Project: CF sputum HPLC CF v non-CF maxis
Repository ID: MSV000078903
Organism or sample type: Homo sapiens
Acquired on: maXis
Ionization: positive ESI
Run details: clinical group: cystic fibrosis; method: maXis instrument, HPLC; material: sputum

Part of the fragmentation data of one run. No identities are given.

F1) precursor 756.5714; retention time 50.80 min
         #       mass      Abund
--------------------------------
         1    93.0702         40
         2    95.0863         57
         3   131.0863         92
         4   135.1175         55
         5   146.9832        225
         6   149.1288         55
         7   158.9632         49
         8   184.0734       1000
         9   203.1795         46
        10   226.9495         95
        11   269.2273         60
        12   307.2932         42
        13   356.0765         47
        14   361.2743        324
        15   362.2799        158
        16   362.9192         53
        17   392.2896         50
        18   393.2985         67
        19   573.4835         60
        20   575.4792         53
        21   685.4324         63
        22   697.4795        115
        23   698.4748         96

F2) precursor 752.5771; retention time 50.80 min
         #       mass      Abund
--------------------------------
         1   105.0675         67
         2   107.0875         72
         3   117.0691         84
         4   130.0549         46
         5   131.0853         46
         6   133.1005         56
         7   137.1337         47
         8   146.9816        125
         9   184.0728         44
        10   203.1776        100
        11   226.9544        111
        12   260.2411         64
        13   269.2270         50
        14   270.2334         50
        15   289.2787         56
        16   294.3159         90
        17   307.2980        105
        18   330.2736         59
        19   361.2732       1000
        20   362.2755        318
        21   364.2592         56
        22   389.3055        180
        23   390.3113         47
        24   392.2914         78
        25   393.2962         93
        26   573.4863         73
        27   611.5342         67
        28   710.3774         47

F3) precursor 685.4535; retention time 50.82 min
         #       mass      Abund
--------------------------------
         1    90.9777        240
         2   120.0153        208
         3   122.9273        219
         4   158.9627        302
         5   223.0586        240
         6   225.0435        260
         7   226.9529       1000
         8   242.9344        240
         9   255.9866        219
        10   264.2721        198
        11   341.3066        240
        12   346.0019        208
        13   349.0039        198
        14   362.9292        146
        15   398.9853        198
        16   427.9132        229
        17   447.8983        240
        18   496.2581        208
        19   497.2817        281
        20   546.2568        187
        21   552.3211        156
        22   608.3976        312
        23   609.3804        406
        24   610.4201        208
        25   646.8114        198
        26   664.4375        156
        27   665.4747        302
        28   683.4222        198

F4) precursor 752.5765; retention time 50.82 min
         #       mass      Abund
--------------------------------
         1   125.0969         60
         2   129.0524         60
         3   137.1356         82
         4   145.1043         55
         5   146.9815        112
         6   164.0058         62
         7   184.0728        137
         8   203.1784        211
         9   207.2096         69
        10   226.9503         84
        11   269.2269         67
        12   287.2339         89
        13   307.3029        113
        14   308.3040         91
        15   312.3376         62
        16   361.2747       1000
        17   362.2781        220
        18   389.3019        151
        19   390.3054         94
        20   392.2909        260
        21   393.3005         74
        22   466.3344        110
        23   500.3099         57
        24   573.4783         53
        25   611.5324         58
        26   612.5387         79
        27   685.4409        108
        28   712.3864         62

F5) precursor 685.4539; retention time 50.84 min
         #       mass      Abund
--------------------------------
         1   123.1147        492
         2   157.1237        339
         3   158.9626        373
         4   169.0728        424
         5   172.1031        373
         6   175.1312        356
         7   226.9526       1000
         8   286.0670        322
         9   362.9344        356
        10   384.1504        356
        11   405.0322        356
        12   410.9312        322
        13   458.3086        322
        14   496.2740        356
        15   552.3242        373
        16   607.3956        254
        17   609.2836        322
        18   610.3951        492
        19   664.4471        288

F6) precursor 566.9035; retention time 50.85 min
         #       mass      Abund
--------------------------------
         1    81.0079         56
         2    90.9746         62
         3   145.9971         60
         4   158.9643        246
         5   160.0429         44
         6   167.9782         52
         7   176.9899        107
         8   226.0497         44
         9   226.9511       1000
        10   253.1254         46
        11   270.2490         48
        12   277.0402         40
        13   294.9532         95
        14   349.1747         42
        15   369.3482         40
        16   416.8282         50
        17   481.2260         65
        18   503.2816         85
        19   525.1717         60
        20   525.3246        171
        21   526.3215         42
        22   535.2337         42
        23   549.2982         42
        24   564.3337         91
        25   565.2932         67

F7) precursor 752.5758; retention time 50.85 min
         #       mass      Abund
--------------------------------
         1   117.0714         89
         2   121.1029        172
         3   133.0992         98
         4   146.9802        123
         5   147.1157         96
         6   161.1287         67
         7   177.1710         62
         8   203.1800        192
         9   226.9489         91
        10   269.2281        105
        11   287.2398         76
        12   307.3001        192
        13   308.2983        105
        14   330.2827         83
        15   331.2899         80
        16   361.2742       1000
        17   362.2784        322
        18   364.2625         83
        19   365.2902         87
        20   389.3102        150
        21   392.2928        266
        22   393.2922        103
        23   547.2597         69
        24   573.4764         80
        25   611.5292         89
        26   685.4358        158
        27   697.4794        167
        28   709.3777         98

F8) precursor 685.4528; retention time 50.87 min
         #       mass      Abund
--------------------------------
         1    90.9738        428
         2   107.9567        408
         3   226.9482       1000
         4   228.9554        449
         5   242.9405        449
         6   343.9377        428
         7   347.9164        531
         8   351.0309        469
         9   352.9630        408
        10   375.8644        428
        11   378.9117        490
        12   419.9962        408
        13   430.9093        367
        14   443.2106        469
        15   463.1606        408
        16   497.2594        408
        17   503.7933        408
        18   533.8730        428
        19   552.3252        327
        20   553.3329        306
        21   609.3910        286
        22   664.4523        327
        23   666.4487        347

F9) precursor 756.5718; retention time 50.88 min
         #       mass      Abund
--------------------------------
         1   124.9991         98
         2   146.9814         99
         3   158.9707         42
         4   184.0728       1000
         5   188.1078         40
         6   203.1813         45
         7   226.9529        111
         8   361.2727        210
         9   362.2756        115
        10   363.2796         75
        11   389.3033         43
        12   390.3130         69
        13   392.2885         88
        14   393.2910         49
        15   417.2423         40
        16   573.4803         75
        17   574.4913         50
        18   697.4736        114
        19   698.4744        107

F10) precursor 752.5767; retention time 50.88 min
         #       mass      Abund
--------------------------------
         1   119.0864        153
         2   135.0804         61
         3   135.1158         86
         4   146.9838        177
         5   147.1207         82
         6   157.0987         80
         7   171.1160         69
         8   184.0720        127
         9   185.1339         82
        10   203.1794         84
        11   269.2264         76
        12   279.2659         88
        13   290.2924         65
        14   307.2995        135
        15   361.2740       1000
        16   362.2789        278
        17   363.2859         73
        18   364.2646         63
        19   389.3018        137
        20   392.2938        196
        21   393.2937         73
        22   466.3280         90
        23   548.2596         69
        24   611.5341        110
        25   686.4393         92
        26   697.4655         90
        27   697.5009         73
        28   709.3765         94

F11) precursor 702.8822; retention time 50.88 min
         #       mass      Abund
--------------------------------
         1   158.9672         60
         2   184.0729       1000
         3   223.0704         72
         4   226.9529        170
         5   294.9433         51
         6   362.9260        221
         7   371.1017         64
         8   430.9174         82
         9   498.9108         55

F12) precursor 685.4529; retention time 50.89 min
         #       mass      Abund
--------------------------------
         1   184.0718        327
         2   204.0877        423
         3   226.9550       1000
         4   242.8878        365
         5   242.9324        346
         6   253.1792        404
         7   259.1741        385
         8   344.9191        462
         9   350.2528        442
        10   355.0803        365
        11   411.9141        538
        12   497.3923        385
        13   528.4845        423
        14   546.2608        385
        15   548.3293        442
        16   609.3971        385
        17   665.4546        423
        18   667.3484        385

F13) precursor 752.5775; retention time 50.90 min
         #       mass      Abund
--------------------------------
         1    91.0554         87
         2   119.0862         94
         3   121.1016         99
         4   135.1155         64
         5   145.0993        138
         6   146.9798        138
         7   149.0939         89
         8   161.1345         64
         9   173.1310         74
        10   175.1155         64
        11   184.0719        222
        12   203.1863        125
        13   210.1158         64
        14   226.9521        133
        15   287.2417         87
        16   294.3092         64
        17   307.2971        138
        18   361.2739       1000
        19   362.2755        380
        20   362.9255         87
        21   363.2854         92
        22   364.2648         77
        23   365.2642         79
        24   389.3065        339
        25   392.2931        296
        26   393.2947         92
        27   573.4937         66
        28   697.4780        110

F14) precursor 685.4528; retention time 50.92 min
         #       mass      Abund
--------------------------------
         1   106.9510        345
         2   158.9659        673
         3   168.0596        473
         4   184.0684        418
         5   226.9487       1000
         6   248.0960        382
         7   254.8902        436
         8   280.8915        291
         9   339.2929        491
        10   341.9347        345
        11   355.1064        473
        12   362.9240        582
        13   374.8513        400
        14   411.2938        400
        15   460.4261        364
        16   496.1205        345
        17   548.2583        309
        18   552.3430        309
        19   605.4052        382
        20   608.3910        564
        21   609.3982        291
        22   613.9735        364
        23   668.5660        345

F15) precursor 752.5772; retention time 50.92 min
         #       mass      Abund
--------------------------------
         1   107.0839         78
         2   121.1032         67
         3   129.0574         80
         4   133.1015         67
         5   135.1169        131
         6   145.1042         71
         7   146.9813        122
         8   157.1030         78
         9   184.0739        118
        10   203.1796        133
        11   226.9546        125
        12   241.1897         76
        13   259.2412         59
        14   269.2266        108
        15   287.2352         67
        16   307.3069        167
        17   339.2844         69
        18   361.2729       1000
        19   362.2767        308
        20   363.2811        147
        21   389.3065        196
        22   390.3181         69
        23   392.2914        267
        24   393.2989         69
        25   466.3303         65
        26   573.4893        106
        27   685.4308         90
        28   697.4727        145

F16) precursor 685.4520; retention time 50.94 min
         #       mass      Abund
--------------------------------
         1   133.0878        958
         2   145.0970        791
         3   168.0686        875
         4   184.0743        958
         5   201.1304        875
         6   234.1131        958
         7   317.9136       1000
         8   325.1091        750
         9   361.0278        791
        10   448.3020        833
        11   458.0918        791
        12   477.2726        708
        13   495.2651        666
        14   509.1802        875
        15   527.1826       1000
        16   553.3213        583
        17   609.3963        583
        18   622.3668        791
        19   641.3416        833
        20   653.7821        791

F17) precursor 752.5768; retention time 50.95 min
         #       mass      Abund
--------------------------------
         1   105.0691         78
         2   123.1168        110
         3   146.9814        145
         4   151.1458         65
         5   158.9631         69
         6   163.1463         76
         7   171.1176         57
         8   184.0718        104
         9   189.1781         55
        10   203.1778         73
        11   215.1814         61
        12   226.9513        173
        13   269.2271        120
        14   270.2293         65
        15   279.2682         57
        16   287.2325         82
        17   294.3148        112
        18   307.2990        184
        19   308.2958         80
        20   330.2780         71
        21   361.2735       1000
        22   362.2777        237
        23   363.2748         61
        24   389.3061        171
        25   390.3097         88
        26   392.2896        388
        27   393.2943         90
        28   611.5270         65

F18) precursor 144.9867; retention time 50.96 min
         #       mass      Abund
--------------------------------
         1   103.9559        318
         2   105.9539        210
         3   105.9971         72
         4   121.9665       1000
         5   122.9660         61
         6   123.9650        326
         7   131.9623        345
         8   132.9657         50
         9   133.9604        467

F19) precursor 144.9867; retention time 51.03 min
         #       mass      Abund
--------------------------------
         1    93.0602         78
         2   103.9560        410
         3   104.9558         78
         4   105.9550        142
         5   116.9714         52
         6   121.9666       1000
         7   122.9405        104
         8   122.9692         71
         9   123.9649        496
        10   131.9618        593
        11   133.9601        205

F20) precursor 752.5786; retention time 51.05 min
         #       mass      Abund
--------------------------------
         1    97.0667         73
         2   107.0854        115
         3   125.0992         67
         4   131.0872         67
         5   135.1167         81
         6   146.9821        106
         7   155.0077         84
         8   171.1178         90
         9   184.0738        157
        10   185.1313         78
        11   187.1521        115
        12   193.1889         76
        13   197.1328        106
        14   243.2227         67
        15   260.0392         67
        16   275.2794         67
        17   287.2469         73
        18   307.2978        196
        19   361.2722       1000
        20   362.2768        319
        21   363.2982         98
        22   389.3048        244
        23   390.3079        118
        24   392.2910        336
        25   393.3045         78
        26   418.8848         81
        27   573.4899         90
        28   611.5452        154

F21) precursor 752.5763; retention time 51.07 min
         #       mass      Abund
--------------------------------
         1   121.1023        197
         2   135.1160        107
         3   141.1678         64
         4   146.9822         81
         5   158.9607         83
         6   163.1463        147
         7   184.0728        126
         8   201.1695         83
         9   203.1772         97
        10   269.2271         66
        11   270.2332         78
        12   288.9227         73
        13   294.3198         81
        14   306.8901         95
        15   307.3056         97
        16   361.2738       1000
        17   362.2774        474
        18   364.2633         83
        19   389.3071        107
        20   390.3223         90
        21   392.2892        320
        22   393.2966         95
        23   466.3214         76
        24   484.2829         66
        25   611.5475        121
        26   664.6857         69
        27   685.4453         73
        28   697.4961         81

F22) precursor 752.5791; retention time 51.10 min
         #       mass      Abund
--------------------------------
         1    91.0554         74
         2   143.0876         77
         3   146.9830        148
         4   150.1405         74
         5   158.9606        116
         6   177.1339         95
         7   184.0728        134
         8   185.0743        122
         9   185.1307        122
        10   187.1443         92
        11   201.1647         80
        12   203.1766        163
        13   242.9033         92
        14   279.2666        145
        15   285.2101         77
        16   288.9233         98
        17   294.3180        119
        18   307.3033         98
        19   361.2744       1000
        20   362.2747        771
        21   363.2775        128
        22   364.2567        116
        23   389.3033        270
        24   392.2910        229
        25   449.3297         74
        26   611.5386        196
        27   612.5327         74
        28   697.4673         89

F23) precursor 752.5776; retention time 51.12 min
         #       mass      Abund
--------------------------------
         1   107.0869        135
         2   111.1194        111
         3   119.0848        117
         4   125.1342         65
         5   133.1007         93
         6   135.1172         65
         7   138.1323         67
         8   146.9799         98
         9   147.0818         73
        10   163.1107        145
        11   184.0734        142
        12   203.1765         98
        13   226.9501         75
        14   237.2231         75
        15   246.2268         67
        16   269.2272         67
        17   287.2406         86
        18   307.3000        218
        19   361.2740       1000
        20   362.2789        311
        21   363.2802        127
        22   389.3039         83
        23   390.3063        122
        24   392.2919        316
        25   393.2962        117
        26   573.4957         67
        27   611.5347         88
        28   612.5439        114

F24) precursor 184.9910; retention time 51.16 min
         #       mass      Abund
--------------------------------
         1    86.9444         77
         2    96.9354        134
         3    98.9613        475
         4    99.9645         49
         5   100.9566        387
         6   101.9631         74
         7   110.0782         95
         8   112.9417         70
         9   114.9590         70
        10   115.9362         88
        11   115.9512         70
        12   116.9711       1000
        13   117.9799        243
        14   118.9670        454
        15   119.9788         70
        16   120.9426         70
        17   120.9754         70
        18   124.0119         77
        19   126.9691        426
        20   127.9743        127
        21   128.9631        320
        22   130.9383         77
        23   138.9514         70
        24   140.9600         67
        25   160.9420         70

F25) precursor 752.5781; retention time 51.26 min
         #       mass      Abund
--------------------------------
         1    95.0829        144
         2   109.1091         92
         3   122.0690         85
         4   127.1487        113
         5   131.0839        127
         6   133.1044         99
         7   145.1018         92
         8   146.9806        127
         9   158.9656        106
        10   175.1513        109
        11   185.0757        148
        12   197.1230         95
        13   203.1832        106
        14   226.9543        151
        15   269.2220        106
        16   271.2466        116
        17   285.2216         88
        18   287.2334        109
        19   307.3012        123
        20   309.3159        116
        21   361.2737       1000
        22   362.2750        620
        23   363.2845        162
        24   389.3065        211
        25   391.3062        102
        26   392.2918        412
        27   393.3014        271
        28   611.5354        130

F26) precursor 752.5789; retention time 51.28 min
         #       mass      Abund
--------------------------------
         1    91.0516         60
         2    97.1019         60
         3   109.1020         55
         4   117.0736         55
         5   130.0571         69
         6   133.1038         74
         7   139.1084         64
         8   146.9847        105
         9   149.1305        102
        10   157.0995         67
        11   159.1155         60
        12   184.0744         88
        13   211.1302         57
        14   226.9490         71
        15   227.1805         83
        16   269.2258         60
        17   289.2950         76
        18   296.7570         67
        19   330.2788        114
        20   361.2728       1000
        21   362.2785         90
        22   363.2805         86
        23   364.2656         81
        24   389.3059        114
        25   390.3032         79
        26   392.2925        240
        27   611.5411         74
        28   612.5425        100

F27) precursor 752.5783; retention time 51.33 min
         #       mass      Abund
--------------------------------
         1   119.0848        112
         2   129.0953         66
         3   131.0862         61
         4   133.1011         58
         5   135.1154        131
         6   167.1061         58
         7   177.1659         56
         8   184.0704         87
         9   187.1491         63
        10   189.1563         66
        11   195.1418         66
        12   203.1825         87
        13   224.1049         61
        14   226.9480         63
        15   270.2260         70
        16   289.2973         56
        17   294.3115         87
        18   295.2282         61
        19   307.3018        151
        20   330.2749         90
        21   361.2731       1000
        22   362.2754        323
        23   362.3322         63
        24   363.2783        124
        25   389.3062        248
        26   390.3034         68
        27   392.2895        296
        28   611.5356         70

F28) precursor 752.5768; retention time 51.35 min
         #       mass      Abund
--------------------------------
         1    97.0646        154
         2   109.0993        121
         3   121.1007        141
         4   129.0578        114
         5   131.0907         82
         6   134.1034         78
         7   135.1153        154
         8   157.0976         75
         9   159.0433         85
        10   171.0998         85
        11   173.1321         98
        12   184.0730        297
        13   188.1431         75
        14   201.1594        114
        15   203.1777        199
        16   213.1584        118
        17   220.9316         78
        18   232.2187         85
        19   252.8849         78
        20   307.2978        265
        21   361.1562         85
        22   361.2729       1000
        23   362.2767        497
        24   389.3091         91
        25   392.2904        294
        26   393.3042        114
        27   573.5805         91
        28   611.5231        105

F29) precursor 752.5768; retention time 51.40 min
         #       mass      Abund
--------------------------------
         1   109.1020         55
         2   117.0685         52
         3   125.0998         90
         4   131.0844         85
         5   146.9810        162
         6   149.1349         52
         7   161.1299         50
         8   180.1871         50
         9   203.1740        177
        10   227.1737         50
        11   263.0773         50
        12   269.2248        107
        13   277.2054         50
        14   288.9314         52
        15   293.2399         50
        16   307.2982        142
        17   308.3038         55
        18   360.4386         63
        19   361.2736       1000
        20   362.2736        190
        21   363.2848         50
        22   364.2622         83
        23   389.2989        127
        24   392.2989        181
        25   393.2984         87
        26   551.4899         52
        27   611.5396         63
        28   697.4686         70

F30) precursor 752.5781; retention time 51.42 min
         #       mass      Abund
--------------------------------
         1    93.0716         69
         2   106.0749         72
         3   107.0874         91
         4   121.1014        116
         5   131.0865         72
         6   133.1067         72
         7   137.1310        116
         8   149.0992         75
         9   158.9631         84
        10   159.1236        103
        11   163.1459         72
        12   168.0712         84
        13   184.0713         88
        14   203.1810        119
        15   218.9179         81
        16   289.2972         75
        17   295.3101         88
        18   307.3032         81
        19   361.2738       1000
        20   362.2759        247
        21   389.3041        203
        22   392.2940        306
        23   393.2887        153
        24   394.2969        112
        25   437.0873         72
        26   466.3178        122
        27   563.5024         78
        28   697.4583         75

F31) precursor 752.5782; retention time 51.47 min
         #       mass      Abund
--------------------------------
         1    62.0668         79
         2   107.0827         73
         3   117.0671         73
         4   140.9671         66
         5   161.1315         66
         6   162.1321         73
         7   171.1134        117
         8   173.1322         66
         9   184.0852         76
        10   203.1788        233
        11   204.2070         73
        12   216.1441         85
        13   226.9491        104
        14   257.2297         85
        15   259.2445         69
        16   269.2278        145
        17   287.2402         91
        18   294.3187         95
        19   307.3019         73
        20   361.2725       1000
        21   362.2833        303
        22   363.2866        158
        23   389.3044        173
        24   390.3120         98
        25   391.3142         69
        26   392.2950        142
        27   393.2555         73
        28   611.5449         82

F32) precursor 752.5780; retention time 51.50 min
         #       mass      Abund
--------------------------------
         1   105.0685        143
         2   110.1053         75
         3   121.1036         82
         4   130.0593         75
         5   131.0862        154
         6   133.0979        147
         7   147.1180        136
         8   162.1371         75
         9   163.1412         75
        10   184.0750        136
        11   203.1807        188
        12   206.1405         78
        13   270.2270        126
        14   294.3157        201
        15   307.3035        106
        16   361.2730       1000
        17   362.2732        283
        18   363.2807        113
        19   379.0431         82
        20   389.3018        239
        21   390.3015         92
        22   390.3325        130
        23   392.2953        232
        24   393.2939        116
        25   484.2911         78
        26   546.2780         78
        27   611.5422         89
        28   697.4636         99

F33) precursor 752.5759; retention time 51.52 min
         #       mass      Abund
--------------------------------
         1    95.0846         78
         2   103.0338         75
         3   129.0514         75
         4   135.1170         71
         5   145.0970         71
         6   149.0972         88
         7   158.9656         94
         8   184.0768        123
         9   199.1195         81
        10   199.1542         94
        11   203.1796        149
        12   204.1757        127
        13   235.1638         84
        14   269.2263        273
        15   288.9254         78
        16   306.8825         78
        17   307.2889         88
        18   361.2741       1000
        19   362.2751        380
        20   363.2780        156
        21   389.3004        218
        22   392.2928        302
        23   392.3368         88
        24   393.2977        146
        25   394.2930         97
        26   466.3271        120
        27   611.5347         81
        28   664.6392         78

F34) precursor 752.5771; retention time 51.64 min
         #       mass      Abund
--------------------------------
         1    91.0554         86
         2   105.0744         98
         3   121.1018         86
         4   125.1324         86
         5   133.1048         86
         6   136.1162        102
         7   163.1463         83
         8   171.1107         86
         9   179.1731         83
        10   184.0746        132
        11   185.0851         86
        12   189.1644        117
        13   203.1726         94
        14   213.1655         94
        15   216.1177        105
        16   226.9499        135
        17   240.1410         83
        18   267.2114        124
        19   268.1644         94
        20   269.2252        143
        21   279.2715        124
        22   361.2739       1000
        23   362.2751        489
        24   389.3026        158
        25   390.3027         90
        26   392.2937        248
        27   393.2993        117
        28   613.5651        117

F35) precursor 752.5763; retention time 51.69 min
         #       mass      Abund
--------------------------------
         1    97.0705         96
         2   117.0692        133
         3   123.1212         96
         4   127.1084        104
         5   146.9799         92
         6   184.0780        192
         7   185.1298         92
         8   189.1107         96
         9   203.1834        162
        10   210.1532        108
        11   216.0972         96
        12   245.2327         88
        13   269.2227        133
        14   287.2416        146
        15   307.2996        213
        16   330.2752        133
        17   361.1071         96
        18   361.2739       1000
        19   362.2712        504
        20   364.2605        158
        21   389.3033        167
        22   391.1254         96
        23   392.2910        292
        24   475.8337         92
        25   484.2655         96
        26   537.5310         96
        27   613.5622        104
        28   617.1846         96

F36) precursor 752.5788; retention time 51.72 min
         #       mass      Abund
--------------------------------
         1   105.0698         85
         2   120.0905         93
         3   122.1042        102
         4   130.0639         97
         5   132.0896         97
         6   132.9112         85
         7   147.1156         93
         8   159.1135         97
         9   173.1310        140
        10   184.0718        102
        11   185.1321         97
        12   197.1131         89
        13   226.9568        148
        14   259.1420         97
        15   287.2349         93
        16   305.2981         93
        17   361.2741       1000
        18   362.2791        195
        19   370.1891         89
        20   373.2248        110
        21   375.3788         93
        22   376.3578         89
        23   387.8961         97
        24   389.3021        191
        25   390.3128        127
        26   392.2926        161
        27   551.5031         89
        28   567.8716        102

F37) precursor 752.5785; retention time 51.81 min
         #       mass      Abund
--------------------------------
         1    97.0627         83
         2   107.0847         79
         3   121.0651         79
         4   121.0976         76
         5   129.0704         83
         6   134.9936         83
         7   146.9835         79
         8   149.0923         76
         9   150.1015         86
        10   161.1287         83
        11   185.1311         86
        12   201.1674         83
        13   202.1552         76
        14   211.1430         76
        15   259.2413         90
        16   288.7430         86
        17   292.1278         86
        18   305.2351         76
        19   312.3234        101
        20   345.8021         83
        21   361.2737       1000
        22   362.2729        133
        23   389.3029        194
        24   392.2913        191
        25   393.2987        122
        26   466.3497         76
        27   469.5317         97
        28   612.5463        126
